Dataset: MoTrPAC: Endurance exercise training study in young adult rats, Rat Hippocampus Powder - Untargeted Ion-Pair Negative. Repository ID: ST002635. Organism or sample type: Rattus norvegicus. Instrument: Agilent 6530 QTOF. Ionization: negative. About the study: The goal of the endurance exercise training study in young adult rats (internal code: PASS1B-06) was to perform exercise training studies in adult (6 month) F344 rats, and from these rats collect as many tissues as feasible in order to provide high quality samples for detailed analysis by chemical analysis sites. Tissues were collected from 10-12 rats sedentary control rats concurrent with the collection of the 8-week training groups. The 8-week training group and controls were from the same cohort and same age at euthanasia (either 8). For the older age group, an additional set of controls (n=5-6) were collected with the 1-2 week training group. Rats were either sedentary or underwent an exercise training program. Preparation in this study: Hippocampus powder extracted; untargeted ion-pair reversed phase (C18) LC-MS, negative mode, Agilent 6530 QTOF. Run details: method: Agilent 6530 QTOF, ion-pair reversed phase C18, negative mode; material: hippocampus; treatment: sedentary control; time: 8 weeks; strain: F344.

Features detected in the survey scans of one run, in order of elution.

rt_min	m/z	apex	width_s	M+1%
6.96	693.057	8.9e2	13	-
6.98	749.086	3.3e3	13	-
6.98	1098.182	3.0e3	9	52
6.98	1092.166	2.5e3	8	68
6.98	883.096	2.2e3	6	-
6.98	753.182	2.0e3	6	-
6.98	629.116	2.0e3	11	-
6.98	861.076	2.0e3	9	-
6.98	178.885	1.9e3	10	-
6.98	963.113	1.6e3	8	-
6.98	1075.116	1.5e3	7	-
6.98	1143.040	1.3e3	4	-
6.98	611.146	1.3e3	47	-
6.98	935.112	1.3e3	8	-
6.98	873.999	1.2e3	8	-
6.99	897.075	4.3e3	7	41
6.99	1031.989	3.9e3	11	37
6.99	568.009	3.9e3	9	-
6.99	755.101	3.4e3	14	-
6.99	903.094	3.0e3	9	44
6.99	785.083	2.9e3	8	28
6.99	538.026	2.4e3	11	-
6.99	680.000	2.2e3	8	-
6.99	1031.053	2.1e3	7	-
6.99	498.058	2.1e3	14	-
6.99	887.145	2.0e3	5	-
6.99	889.077	2.0e3	5	-
6.99	746.040	1.9e3	9	-
6.99	1133.118	1.8e3	7	66
6.99	957.095	1.8e3	8	-
6.99	448.113	1.8e3	8	-
6.99	1075.103	1.6e3	6	-
6.99	937.032	1.6e3	9	66
6.99	803.055	1.4e3	8	-
6.99	791.100	1.4e3	8	-
6.99	270.933	1.4e3	8	-
6.99	1009.070	1.4e3	7	-
6.99	304.982	1.3e3	8	-
6.99	1114.145	1.3e3	8	-
6.99	1190.149	1.3e3	6	-
